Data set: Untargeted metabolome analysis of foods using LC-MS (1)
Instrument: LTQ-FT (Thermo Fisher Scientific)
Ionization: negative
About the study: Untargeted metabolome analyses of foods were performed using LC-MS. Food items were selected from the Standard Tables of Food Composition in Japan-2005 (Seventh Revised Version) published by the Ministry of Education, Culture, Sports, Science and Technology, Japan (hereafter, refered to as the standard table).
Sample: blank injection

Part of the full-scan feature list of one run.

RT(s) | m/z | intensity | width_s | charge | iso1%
1481 | 552.416 | 1.1e3 | 32 | - | -
1481 | 394.584 | 8.6e2 | 25 | - | -
1481 | 920.686 | 6.8e2 | 50 | - | -
1486 | 1104.814 | 6.4e2 | 50 | - | -
1486 | 502.198 | 6.4e2 | 35 | - | -
1493 | 613.816 | 9.0e2 | 20 | - | -
1493 | 552.439 | 6.5e2 | 17 | - | -
1495 | 460.354 | 5.9e2 | 51 | - | -
1498 | 1381.001 | 8.1e2 | 50 | - | -
1500 | 789.195 | 6.0e2 | 25 | - | -
1503 | 789.156 | 6.7e2 | 15 | - | -
1508 | 559.454 | 5.7e2 | 1298 | - | -
1510 | 394.573 | 5.2e2 | 13 | - | -
1513 | 690.490 | 1.3e3 | 19 | - | -
1513 | 613.772 | 1.2e3 | 19 | - | -
1513 | 552.395 | 7.6e2 | 19 | - | -
1516 | 690.535 | 1.5e3 | 16 | - | -
1516 | 613.809 | 1.4e3 | 13 | - | -
1516 | 552.430 | 9.0e2 | 26 | - | -
1516 | 424.947 | 6.6e2 | 34 | - | -
1519 | 613.816 | 8.8e2 | 13 | - | -
1526 | 690.507 | 1.6e3 | 49 | - | -
1526 | 789.147 | 1.1e3 | 34 | - | -
1526 | 424.929 | 8.7e2 | 33 | - | -
1526 | 920.667 | 6.1e2 | 23 | - | -
1529 | 613.782 | 1.5e3 | 21 | - | -
1529 | 552.405 | 1.1e3 | 24 | - | -
1529 | 394.576 | 9.1e2 | 13 | - | -
1532 | 690.522 | 1.6e3 | 21 | - | -
1532 | 613.799 | 1.5e3 | 28 | - | -
1532 | 789.165 | 1.2e3 | 21 | - | -
1532 | 552.421 | 1.1e3 | 38 | - | -
1532 | 424.942 | 8.4e2 | 18 | - | -
1532 | 394.590 | 8.1e2 | 36 | - | -
1532 | 1104.818 | 6.5e2 | 28 | - | -
1532 | 502.201 | 6.3e2 | 38 | - | -
1539 | 613.817 | 1.3e3 | 12 | - | -
1539 | 789.189 | 9.0e2 | 17 | - | -
1539 | 552.436 | 7.8e2 | 15 | - | -
1544 | 552.406 | 8.4e2 | 26 | - | -
1549 | 690.532 | 1.5e3 | 39 | - | -
1554 | 394.576 | 7.1e2 | 20 | - | -
1560 | 394.594 | 7.8e2 | 28 | - | -
1560 | 460.357 | 5.5e2 | 40 | - | -
1562 | 613.807 | 1.4e3 | 52 | - | -
1562 | 1381.017 | 8.4e2 | 25 | - | -
1562 | 1104.827 | 5.7e2 | 62 | - | -
1567 | 394.592 | 7.1e2 | 32 | - | -
1572 | 613.772 | 9.2e2 | 14 | - | -
1572 | 552.405 | 6.9e2 | 14 | - | -
1576 | 690.508 | 1.4e3 | 24 | - | -
1576 | 920.671 | 6.4e2 | 47 | - | -
1579 | 690.481 | 1.5e3 | 17 | - | -
1579 | 613.764 | 1.3e3 | 19 | - | -
1579 | 552.392 | 9.3e2 | 12 | - | -
1579 | 424.918 | 6.9e2 | 17 | - | -
1594 | 394.577 | 6.8e2 | 37 | - | -
1594 | 424.929 | 6.6e2 | 42 | - | -
1596 | 690.499 | 1.4e3 | 20 | - | -
1603 | 613.816 | 1.4e3 | 23 | - | -
1603 | 552.435 | 9.1e2 | 23 | - | -
1606 | 690.542 | 1.2e3 | 23 | - | -
1612 | 460.353 | 6.1e2 | 48 | - | -
1617 | 424.935 | 5.9e2 | 15 | - | -
1621 | 789.167 | 1.1e3 | 82 | - | -
1624 | 920.687 | 5.5e2 | 29 | - | -
1627 | 394.580 | 5.3e2 | 41 | - | -
1630 | 1381.008 | 8.4e2 | 29 | - | -
1635 | 690.536 | 1.5e3 | 11 | - | -
1635 | 613.811 | 1.5e3 | 11 | - | -
1635 | 552.431 | 1.0e3 | 16 | - | -
1638 | 394.591 | 5.8e2 | 11 | - | -
1640 | 552.409 | 8.2e2 | 14 | - | -
1640 | 394.580 | 7.0e2 | 26 | - | -
1643 | 690.498 | 1.2e3 | 10 | - | -
1643 | 613.777 | 1.1e3 | 13 | - | -
1643 | 552.400 | 7.3e2 | 15 | - | -
1650 | 502.207 | 5.3e2 | 16 | - | -
1656 | 690.543 | 1.2e3 | 13 | - | -
1656 | 613.818 | 1.2e3 | 19 | - | -
1656 | 552.439 | 6.8e2 | 16 | - | -
1659 | 613.792 | 1.5e3 | 43 | - | -
1659 | 920.672 | 6.5e2 | 43 | - | -
1664 | 552.418 | 1.0e3 | 15 | - | -
1664 | 394.585 | 8.7e2 | 70 | - | -
1664 | 460.346 | 6.6e2 | 49 | - | -
1664 | 920.683 | 6.0e2 | 33 | - | -
1666 | 690.513 | 1.5e3 | 34 | - | -
1666 | 789.156 | 1.1e3 | 36 | - | -
1666 | 552.412 | 9.7e2 | 48 | - | -
1666 | 424.936 | 8.1e2 | 27 | - | -
1666 | 502.195 | 6.2e2 | 28 | - | -
1666 | 1104.801 | 5.7e2 | 72 | - | -
1668 | 1380.998 | 7.7e2 | 33 | - | -
1676 | 424.929 | 6.6e2 | 18 | - | -
1686 | 690.479 | 9.4e2 | 16 | - | -
1686 | 552.389 | 7.5e2 | 13 | - | -
1686 | 424.916 | 5.2e2 | 28 | - | -
1688 | 613.763 | 9.8e2 | 10 | - | -
1688 | 394.567 | 5.5e2 | 15 | - | -
1691 | 613.778 | 1.1e3 | 28 | - | -
1691 | 552.400 | 7.7e2 | 15 | - | -
1691 | 424.925 | 7.1e2 | 12 | - | -
1696 | 690.529 | 1.1e3 | 20 | - | -
1696 | 613.806 | 9.4e2 | 17 | - | -
1696 | 690.541 | 7.5e2 | 20 | - | -
1698 | 424.939 | 8.4e2 | 18 | - | -
1698 | 394.586 | 7.7e2 | 23 | - | -
1701 | 690.516 | 1.6e3 | 25 | - | -
1701 | 920.682 | 5.7e2 | 37 | - | -
1706 | 613.792 | 1.5e3 | 23 | - | -
1706 | 789.158 | 1.1e3 | 20 | - | -
1706 | 552.416 | 9.5e2 | 20 | - | -
1706 | 394.581 | 7.2e2 | 13 | - | -
1714 | 690.501 | 1.5e3 | 27 | - | -
1714 | 613.779 | 1.3e3 | 17 | - | -
1714 | 789.139 | 1.0e3 | 20 | - | -
1716 | 613.767 | 1.2e3 | 15 | - | -
1716 | 394.567 | 8.0e2 | 10 | - | -
1721 | 502.200 | 5.2e2 | 50 | - | -
1724 | 690.515 | 1.6e3 | 48 | - | -
1724 | 613.799 | 1.5e3 | 53 | - | -
1724 | 789.167 | 1.2e3 | 9 | - | -
1728 | 690.488 | 1.4e3 | 32 | - | -
1728 | 613.768 | 1.4e3 | 13 | - | -
1731 | 789.125 | 1.0e3 | 35 | - | -
1731 | 552.392 | 9.7e2 | 13 | - | -
1731 | 424.919 | 7.8e2 | 13 | - | -
1731 | 460.329 | 6.7e2 | 17 | - | -
1731 | 502.176 | 5.8e2 | 28 | - | -
1734 | 552.415 | 1.0e3 | 53 | - | -
1741 | 613.775 | 1.2e3 | 18 | - | -
1748 | 613.805 | 1.0e3 | 25 | - | -
1756 | 789.173 | 1.0e3 | 21 | - | -
1759 | 613.791 | 1.6e3 | 36 | - | -
1759 | 394.586 | 8.4e2 | 46 | - | -
1759 | 920.682 | 5.8e2 | 36 | - | -
1761 | 690.496 | 1.3e3 | 27 | - | -
1761 | 552.402 | 9.2e2 | 16 | - | -
1761 | 394.575 | 8.1e2 | 21 | - | -
1761 | 424.927 | 7.8e2 | 24 | - | -
1761 | 460.337 | 5.6e2 | 10 | - | -
1761 | 502.185 | 5.2e2 | 16 | - | -
1764 | 789.140 | 9.8e2 | 11 | - | -
1769 | 552.395 | 8.1e2 | 21 | - | -
1772 | 424.943 | 7.2e2 | 16 | - | -
1772 | 1104.810 | 6.1e2 | 36 | - | -
1775 | 394.578 | 8.7e2 | 43 | - | -
1777 | 690.528 | 1.5e3 | 23 | - | -
1777 | 613.805 | 1.4e3 | 13 | - | -
1777 | 789.171 | 1.1e3 | 12 | - | -
1777 | 552.425 | 9.4e2 | 21 | - | -
1777 | 394.593 | 6.2e2 | 23 | - | -
1782 | 690.505 | 1.5e3 | 20 | - | -
1782 | 613.783 | 1.5e3 | 37 | - | -
1782 | 789.150 | 1.2e3 | 61 | - | -
1782 | 424.930 | 8.6e2 | 40 | - | -
1782 | 460.342 | 6.6e2 | 43 | - | -
1785 | 552.408 | 1.1e3 | 40 | - | -
1785 | 920.664 | 5.6e2 | 48 | - | -
1789 | 424.922 | 6.9e2 | 22 | - | -
1792 | 789.129 | 9.5e2 | 12 | - | -
1792 | 613.759 | 6.8e2 | 24 | - | -
1792 | 690.480 | 6.6e2 | 20 | - | -
1795 | 613.772 | 1.3e3 | 25 | - | -
1795 | 552.398 | 8.6e2 | 17 | - | -
1797 | 424.935 | 6.2e2 | 46 | - | -
1804 | 424.930 | 7.2e2 | 13 | - | -
1804 | 502.188 | 6.1e2 | 25 | - | -
1804 | 1104.789 | 5.7e2 | 53 | - | -
1810 | 552.424 | 1.0e3 | 25 | - | -
1812 | 613.803 | 1.5e3 | 20 | - | -
1812 | 920.696 | 5.7e2 | 16 | - | -
1812 | 394.595 | 5.6e2 | 16 | - | -
1815 | 690.543 | 1.3e3 | 15 | - | -
1817 | 424.944 | 7.7e2 | 13 | - | -
1820 | 613.795 | 1.5e3 | 18 | - | -
1825 | 613.750 | 8.8e2 | 16 | - | -
1825 | 424.911 | 5.8e2 | 13 | - | -
1828 | 613.762 | 9.1e2 | 26 | - | -
1830 | 1380.958 | 7.0e2 | 16 | - | -
1830 | 920.657 | 5.6e2 | 46 | - | -
1833 | 552.390 | 7.6e2 | 28 | - | -
1833 | 424.919 | 6.3e2 | 24 | - | -
1833 | 394.568 | 6.3e2 | 24 | - | -
1835 | 613.772 | 1.2e3 | 24 | - | -
1835 | 690.490 | 1.2e3 | 24 | - | -
1835 | 789.129 | 8.9e2 | 24 | - | -
1838 | 394.573 | 5.7e2 | 34 | - | -
1838 | 424.924 | 5.3e2 | 18 | - | -
1843 | 690.511 | 1.3e3 | 16 | - | -
1845 | 552.405 | 8.6e2 | 61 | - | -
1848 | 613.781 | 1.4e3 | 57 | - | -
1851 | 690.479 | 1.3e3 | 15 | - | -
1853 | 394.577 | 6.9e2 | 66 | - | -
1858 | 789.141 | 1.0e3 | 30 | - | -
1858 | 1104.783 | 5.3e2 | 20 | - | -
1861 | 394.587 | 8.6e2 | 44 | - | -
1863 | 690.500 | 1.4e3 | 48 | - | -
1866 | 690.525 | 1.5e3 | 25 | - | -
1871 | 424.939 | 9.2e2 | 30 | - | -
1871 | 460.351 | 6.4e2 | 33 | - | -
1876 | 552.428 | 1.0e3 | 18 | - | -
1879 | 424.933 | 7.1e2 | 23 | - | -
1879 | 394.581 | 7.0e2 | 48 | - | -
1879 | 920.671 | 5.8e2 | 15 | - | -
1879 | 1065.994 | 5.6e2 | 23 | - | -
1879 | 502.193 | 5.4e2 | 28 | - | -
1881 | 613.789 | 1.5e3 | 30 | - | -
1881 | 789.150 | 1.1e3 | 23 | - | -
1883 | 690.497 | 1.1e3 | 13 | - | -
1891 | 613.821 | 1.4e3 | 8 | - | -
1891 | 502.219 | 5.7e2 | 8 | - | -
1894 | 920.700 | 5.6e2 | 26 | - | -
1897 | 690.529 | 1.5e3 | 19 | - | -
1897 | 613.805 | 1.5e3 | 26 | - | -
1897 | 552.427 | 1.0e3 | 10 | - | -
1897 | 424.947 | 8.0e2 | 25 | - | -
1897 | 394.593 | 7.7e2 | 15 | - | -
1897 | 1104.831 | 5.9e2 | 16 | - | -
1897 | 460.357 | 5.9e2 | 11 | - | -
1902 | 690.509 | 7.6e2 | 8 | - | -
1904 | 1104.777 | 5.8e2 | 19 | - | -
1907 | 613.780 | 1.5e3 | 29 | - | -
1907 | 552.405 | 8.4e2 | 29 | - | -
1907 | 424.928 | 6.8e2 | 19 | - | -
1909 | 690.487 | 1.4e3 | 14 | - | -
1909 | 394.572 | 6.3e2 | 26 | - | -
1916 | 613.795 | 1.5e3 | 17 | - | -
1919 | 690.500 | 1.4e3 | 31 | - | -
1921 | 690.518 | 1.5e3 | 62 | - | -
1921 | 789.162 | 1.1e3 | 17 | - | -
1921 | 1380.996 | 8.0e2 | 21 | - | -
1921 | 1104.808 | 5.3e2 | 21 | - | -
1924 | 613.820 | 1.3e3 | 37 | - | -
1924 | 789.199 | 1.0e3 | 12 | - | -
1926 | 424.941 | 8.2e2 | 49 | - | -
1926 | 502.202 | 5.5e2 | 42 | - | -
1929 | 613.802 | 1.5e3 | 15 | - | -
1931 | 424.954 | 6.4e2 | 23 | - | -
1936 | 690.529 | 1.4e3 | 25 | - | -
1936 | 552.427 | 1.0e3 | 25 | - | -
1936 | 460.357 | 5.2e2 | 23 | - | -
1939 | 394.601 | 5.2e2 | 40 | - | -
1949 | 613.831 | 5.6e2 | 27 | - | -
1951 | 613.794 | 1.3e3 | 40 | - | -
1956 | 552.436 | 7.8e2 | 33 | - | -
1961 | 690.505 | 1.2e3 | 7 | - | -
1961 | 613.785 | 1.2e3 | 7 | - | -
1961 | 1380.984 | 7.6e2 | 15 | - | -
1961 | 394.580 | 5.9e2 | 27 | - | -
1963 | 690.490 | 6.4e2 | 17 | - | -
1963 | 613.774 | 6.3e2 | 10 | - | -
1966 | 789.158 | 8.6e2 | 11 | - | -
1974 | 1381.024 | 7.4e2 | 13 | - | -
1974 | 552.435 | 6.2e2 | 21 | - | -
1974 | 394.589 | 5.4e2 | 23 | - | -
1974 | 920.699 | 5.3e2 | 18 | - | -
1976 | 613.806 | 1.5e3 | 33 | - | -
1976 | 552.425 | 9.7e2 | 38 | - | -
1976 | 789.174 | 8.9e2 | 30 | - | -
1979 | 394.596 | 6.0e2 | 13 | - | -
1979 | 394.600 | 5.6e2 | 21 | - | -
1984 | 424.954 | 5.8e2 | 23 | - | -
1987 | 552.409 | 9.9e2 | 20 | - | -
1991 | 690.527 | 1.5e3 | 46 | - | -
1991 | 613.799 | 1.4e3 | 10 | - | -
1991 | 789.164 | 1.1e3 | 12 | - | -
1991 | 394.591 | 8.0e2 | 33 | - | -
1991 | 424.945 | 7.0e2 | 48 | - | -
1991 | 920.690 | 6.5e2 | 20 | - | -
1991 | 479.853 | 5.5e2 | 299 | - | -
1994 | 552.416 | 9.7e2 | 30 | - | -
1994 | 920.672 | 6.0e2 | 25 | - | -
1994 | 460.351 | 5.8e2 | 120 | - | -
1996 | 1348.940 | 6.2e2 | 115 | - | -
1999 | 424.933 | 6.8e2 | 33 | - | -
2001 | 460.342 | 5.5e2 | 20 | - | -
2004 | 613.819 | 1.0e3 | 15 | - | -
2009 | 1104.796 | 5.6e2 | 40 | - | -
2014 | 613.781 | 1.3e3 | 30 | - | -
2014 | 552.402 | 9.4e2 | 30 | - | -
2014 | 394.576 | 7.9e2 | 36 | - | -
2014 | 424.928 | 7.6e2 | 15 | - | -
2014 | 460.337 | 6.2e2 | 18 | - | -
2019 | 920.698 | 6.7e2 | 21 | - | -
2022 | 789.174 | 1.0e3 | 43 | - | -
2022 | 424.941 | 6.6e2 | 25 | - | -
2024 | 552.429 | 8.3e2 | 28 | - | -
2024 | 424.947 | 7.1e2 | 43 | - | -
2024 | 394.595 | 6.5e2 | 28 | - | -
2024 | 502.208 | 5.4e2 | 31 | - | -
2024 | 460.358 | 5.3e2 | 21 | - | -
2029 | 552.423 | 1.1e3 | 28 | - | -
2032 | 690.527 | 1.5e3 | 31 | - | -
2032 | 394.590 | 6.8e2 | 28 | - | -
2040 | 613.815 | 1.4e3 | 14 | - | -
2040 | 424.951 | 8.6e2 | 13 | - | -
2045 | 690.513 | 1.6e3 | 20 | - | -
2045 | 789.158 | 1.1e3 | 12 | - | -
2045 | 394.583 | 8.3e2 | 10 | - | -
2045 | 424.937 | 7.9e2 | 12 | - | -
2045 | 502.198 | 5.9e2 | 12 | - | -
2049 | 789.142 | 9.1e2 | 15 | - | -
2049 | 424.929 | 6.2e2 | 38 | - | -
2052 | 552.403 | 8.8e2 | 43 | - | -
2054 | 613.765 | 7.0e2 | 18 | - | -
2054 | 920.652 | 6.3e2 | 23 | - | -
2057 | 690.479 | 6.3e2 | 25 | - | -
2057 | 552.387 | 6.0e2 | 18 | - | -
2063 | 394.571 | 6.8e2 | 25 | - | -
2065 | 613.775 | 1.5e3 | 35 | - | -
2065 | 690.495 | 1.4e3 | 28 | - | -
2065 | 789.133 | 1.0e3 | 28 | - | -
2065 | 424.923 | 7.4e2 | 33 | - | -
2065 | 394.576 | 6.5e2 | 51 | - | -
2068 | 552.396 | 8.3e2 | 33 | - | -
2070 | 552.410 | 7.6e2 | 17 | - | -
2070 | 920.674 | 6.2e2 | 43 | - | -
2072 | 613.789 | 1.3e3 | 28 | - | -
2072 | 1104.802 | 6.1e2 | 12 | - | -
2080 | 394.583 | 6.4e2 | 72 | - | -
2082 | 613.828 | 8.6e2 | 13 | - | -
2082 | 613.814 | 8.3e2 | 21 | - | -
2082 | 1348.940 | 5.7e2 | 58 | - | -
2085 | 613.804 | 1.4e3 | 23 | - | -
2085 | 394.590 | 5.2e2 | 26 | - | -
2087 | 690.529 | 1.5e3 | 13 | - | -
2087 | 394.593 | 7.6e2 | 25 | - | -
2087 | 460.356 | 6.1e2 | 18 | - | -
2087 | 502.208 | 5.8e2 | 13 | - | -
2087 | 920.696 | 5.1e2 | 20 | - | -
2090 | 789.151 | 1.0e3 | 33 | - | -
2090 | 552.410 | 8.7e2 | 13 | - | -
2090 | 424.935 | 8.0e2 | 33 | - | -
2090 | 502.195 | 6.0e2 | 30 | - | -
2095 | 690.543 | 1.6e3 | 26 | - | -
2095 | 789.191 | 1.0e3 | 8 | - | -
2100 | 690.486 | 1.4e3 | 16 | - | -
2100 | 613.768 | 1.4e3 | 23 | - | -
2100 | 424.919 | 7.2e2 | 13 | - | -
2100 | 394.567 | 6.2e2 | 38 | - | -
2106 | 690.498 | 1.5e3 | 27 | - | -
2108 | 424.923 | 5.5e2 | 35 | - | -
2113 | 1104.770 | 6.2e2 | 32 | - | -
2120 | 690.488 | 1.2e3 | 17 | - | -
2120 | 552.402 | 1.1e3 | 30 | - | -
2120 | 552.391 | 6.7e2 | 12 | - | -
2120 | 1282.975 | 6.6e2 | 110 | - | -
2122 | 613.777 | 1.5e3 | 24 | - | -
2122 | 394.574 | 8.5e2 | 27 | - | -
2122 | 424.926 | 8.3e2 | 12 | - | -
2125 | 613.787 | 1.4e3 | 27 | - | -
2125 | 690.509 | 1.3e3 | 30 | - | -
2125 | 789.149 | 1.0e3 | 22 | - | -
2125 | 552.412 | 9.8e2 | 63 | - | -
2125 | 394.585 | 7.9e2 | 22 | - | -
2125 | 920.666 | 6.6e2 | 15 | - | -
2125 | 460.344 | 5.3e2 | 35 | - | -
2128 | 424.937 | 8.7e2 | 30 | - | -
2132 | 690.517 | 1.4e3 | 20 | - | -
2132 | 613.794 | 1.3e3 | 15 | - | -
2132 | 789.161 | 1.2e3 | 30 | - | -
2132 | 552.419 | 9.3e2 | 40 | - | -
2135 | 394.588 | 6.5e2 | 26 | - | -
2135 | 520.466 | 6.1e2 | 75 | - | -
2148 | 502.217 | 5.5e2 | 11 | - | -
2148 | 460.362 | 5.5e2 | 28 | - | -
2160 | 613.825 | 1.1e3 | 18 | - | -
2165 | 394.594 | 6.8e2 | 70 | - | -
2168 | 690.523 | 1.5e3 | 25 | - | -
2168 | 789.165 | 9.9e2 | 25 | - | -
2170 | 920.689 | 5.9e2 | 18 | - | -
2170 | 1104.819 | 5.6e2 | 18 | - | -
2173 | 394.598 | 8.0e2 | 28 | - | -
2173 | 424.951 | 7.6e2 | 37 | - | -
2173 | 920.713 | 6.0e2 | 55 | - | -
2173 | 460.365 | 5.8e2 | 48 | - | -
2178 | 690.553 | 5.6e2 | 15 | - | -
2183 | 613.813 | 1.5e3 | 28 | - | -
2183 | 690.539 | 1.4e3 | 25 | - | -
2183 | 552.433 | 9.9e2 | 23 | - | -
2183 | 460.358 | 5.9e2 | 35 | - | -
2183 | 1104.844 | 5.6e2 | 60 | - | -
2185 | 789.183 | 1.0e3 | 30 | - | -
2185 | 1381.041 | 7.9e2 | 65 | - | -
2188 | 613.823 | 1.2e3 | 22 | - | -
2190 | 613.839 | 1.4e3 | 15 | - | -
2198 | 690.526 | 1.4e3 | 10 | - | -
2198 | 613.803 | 1.4e3 | 15 | - | -
2198 | 789.170 | 1.0e3 | 8 | - | -
2198 | 552.424 | 1.0e3 | 18 | - | -
2198 | 424.943 | 7.8e2 | 15 | - | -
2203 | 460.347 | 6.1e2 | 75 | - | -
2205 | 394.584 | 8.3e2 | 13 | - | -
2205 | 502.197 | 6.0e2 | 28 | - | -
2210 | 613.781 | 1.5e3 | 36 | - | -
2210 | 552.404 | 1.1e3 | 31 | - | -
2210 | 394.577 | 8.2e2 | 31 | - | -
2210 | 424.929 | 7.9e2 | 31 | - | -
